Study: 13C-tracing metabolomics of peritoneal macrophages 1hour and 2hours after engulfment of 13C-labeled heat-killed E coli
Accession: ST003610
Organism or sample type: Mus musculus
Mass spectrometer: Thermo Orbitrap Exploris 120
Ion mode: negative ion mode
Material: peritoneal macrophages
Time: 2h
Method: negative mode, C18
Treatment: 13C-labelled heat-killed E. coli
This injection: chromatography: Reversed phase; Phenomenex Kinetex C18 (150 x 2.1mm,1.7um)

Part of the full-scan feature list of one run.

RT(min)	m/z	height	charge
2.44	623.215	1.8e5	-
2.44	555.482	1.8e5	-
2.44	597.368	1.5e5	-
2.44	343.164	1.4e5	-
2.44	614.563	1.3e5	-
2.44	202.970	1.2e5	-
2.44	327.180	1.1e5	-
2.44	733.434	1.1e5	-
2.44	369.268	4.2e5	-
2.44	792.532	1.8e5	-
2.44	648.469	1.4e5	-
2.44	199.007	1.3e5	-
2.44	202.076	1.2e5	-
2.44	461.349	1.0e5	-
2.45	437.246	4.0e5	-
2.45	493.188	2.4e5	-
2.45	505.206	1.8e5	-
2.45	738.504	1.7e5	-
2.45	591.333	1.4e5	-
2.45	703.597	1.1e5	-
2.45	525.374	1.0e5	-
2.45	901.602	3.6e5	-
2.45	88.615	3.1e5	-
2.45	426.188	2.9e5	-
2.45	773.633	1.6e5	-
2.45	160.912	1.2e5	-
2.46	756.530	1.8e5	-
2.46	752.559	1.7e5	-
2.46	458.261	1.7e5	-
2.46	537.395	1.7e5	-
2.46	688.482	1.7e5	-
2.46	92.928	1.2e5	-
2.46	740.538	1.5e5	-
2.46	519.258	1.2e5	-
2.46	759.519	4.3e5	-
2.46	725.995	2.5e5	-
2.46	846.560	2.4e5	-
2.46	469.293	2.2e5	-
2.46	869.611	1.7e5	-
2.46	157.123	1.6e5	-
2.46	862.584	1.6e5	-
2.47	97.328	4.0e5	-
2.47	399.252	2.9e5	-
2.47	93.021	2.7e5	-
2.47	426.187	2.2e5	-
2.47	665.317	1.8e5	-
2.47	790.538	1.8e5	-
2.47	763.511	1.8e5	-
2.47	523.217	1.5e5	-
2.47	75.009	9.0e4	-
2.47	277.184	6.2e5	-
2.47	738.540	3.6e5	-
2.47	737.494	2.8e5	-
2.47	248.582	2.5e5	-
2.47	266.151	2.1e5	-
2.47	726.544	1.9e5	-
2.47	372.294	1.2e5	-
2.48	78.919	6.1e5	-
2.48	864.591	3.0e5	-
2.48	785.556	2.7e5	-
2.48	365.285	2.4e5	-
2.48	871.690	1.9e5	-
2.48	351.231	1.7e5	-
2.48	343.164	1.4e5	-
2.48	338.237	1.3e5	-
2.48	533.393	1.2e5	-
2.48	914.582	1.2e5	-
2.48	366.166	8.2e4	-
2.48	408.269	2.8e5	-
2.48	129.056	1.6e5	-
2.48	822.561	1.4e5	-
2.48	127.341	1.2e5	-
2.48	160.038	1.2e5	-
2.49	367.273	4.0e5	-
2.49	367.246	3.4e5	-
2.49	285.244	2.1e5	-
2.49	135.042	1.7e5	-
2.49	774.567	3.0e5	1
2.49	298.156	2.0e5	-
2.49	816.577	1.2e5	-
2.49	716.524	1.2e5	-
2.49	706.484	1.2e5	-
2.50	91.618	4.3e5	-
2.50	693.472	3.9e5	-
2.50	785.535	2.5e5	-
2.50	723.572	1.8e5	-
2.50	227.202	1.7e5	-
2.50	284.268	1.5e5	-
2.50	735.981	1.3e5	-
2.50	629.368	1.3e5	-
2.50	518.281	9.8e4	-
2.50	497.093	2.9e5	-
2.50	543.482	2.6e5	-
2.50	132.868	1.8e5	-
2.50	499.090	1.7e5	-
2.50	606.380	1.2e5	-
2.50	854.592	1.1e5	-
2.51	551.130	3.5e5	-
2.51	737.996	2.5e5	-
2.51	902.607	1.8e5	-
2.51	309.174	1.7e5	-
2.51	845.610	1.6e5	-
2.51	98.618	5.9e5	-
2.51	673.481	5.3e5	1
2.51	367.246	3.6e5	-
2.51	221.390	3.5e5	-
2.51	699.497	3.0e5	-
2.51	903.609	2.9e5	-
2.51	91.317	2.6e5	-
2.51	185.075	2.5e5	-
2.51	101.024	1.8e5	-
2.51	221.640	1.8e5	-
2.51	751.590	1.6e5	-
2.51	398.258	1.8e5	-
2.51	161.022	1.5e5	-
2.51	255.088	1.4e5	-
2.51	273.075	1.2e5	-
2.51	415.211	1.2e5	-
2.52	647.466	3.1e5	-
2.52	809.518	2.9e5	-
2.52	180.034	2.0e5	-
2.52	551.158	1.2e5	-
2.52	595.370	1.2e5	-
2.52	723.981	4.2e5	-
2.52	339.291	1.5e5	-
2.52	112.999	1.2e5	-
2.52	126.905	1.1e5	-
2.53	439.262	2.1e5	-
2.53	808.513	1.2e5	-
2.53	115.040	1.0e5	-
2.53	367.246	3.8e5	-
2.53	851.589	3.5e5	-
2.53	402.143	2.4e5	-
2.53	545.238	2.2e5	-
2.53	248.973	1.5e5	-
2.53	136.899	1.1e5	-
2.53	713.426	1.0e5	-
2.54	365.280	6.2e5	-
2.54	97.328	3.5e5	-
2.54	459.255	3.2e5	-
2.54	509.384	3.0e5	-
2.54	585.529	2.4e5	-
2.54	757.525	1.8e5	-
2.54	758.498	1.7e5	-
2.54	804.574	1.3e5	-
2.54	277.217	1.3e5	-
2.54	284.268	1.2e5	-
2.54	681.553	1.2e5	-
2.54	91.816	1.1e5	-
2.54	763.533	1.1e5	-
2.54	884.538	1.0e5	-
2.54	192.083	8.7e4	-
2.54	721.503	3.4e5	-
2.54	88.004	2.5e5	-
2.54	509.261	1.4e5	-
2.54	127.341	1.4e5	-
2.55	420.153	2.4e5	-
2.55	761.561	1.6e5	-
2.55	353.200	1.5e5	-
2.55	256.236	1.3e5	-
2.55	365.289	1.7e5	-
2.55	649.303	1.5e5	-
2.55	147.019	1.3e5	-
2.55	335.236	1.2e5	-
2.55	393.312	1.2e5	-
2.55	83.058	2.2e5	-
2.55	763.571	2.1e5	-
2.55	413.291	2.0e5	-
2.55	199.007	1.4e5	-
2.55	157.123	1.1e5	-
2.56	171.103	2.7e5	-
2.56	187.098	1.7e5	-
2.56	713.996	1.6e5	-
2.56	313.165	1.5e5	-
2.56	437.305	1.4e5	-
2.56	869.610	1.9e5	-
2.56	804.574	1.5e5	-
2.56	83.025	1.4e5	-
2.56	156.945	1.4e5	-
2.56	127.341	1.4e5	-
2.56	149.995	1.2e5	-
2.56	115.004	1.2e5	-
2.56	443.268	1.1e5	-
2.56	461.349	8.9e4	-
2.56	701.537	8.8e4	-
2.57	447.245	2.2e5	-
2.57	779.554	2.7e5	-
2.57	389.332	2.6e5	-
2.57	185.075	1.7e5	-
2.57	688.482	1.6e5	-
2.57	518.263	1.0e5	-
2.57	791.595	8.7e4	-
2.58	337.234	5.9e5	-
2.58	873.459	2.4e5	1
2.58	86.172	2.3e5	-
2.58	700.485	2.0e5	-
2.58	92.928	1.6e5	-
2.58	706.485	1.5e5	-
2.58	623.215	1.4e5	-
2.58	612.386	1.0e5	-
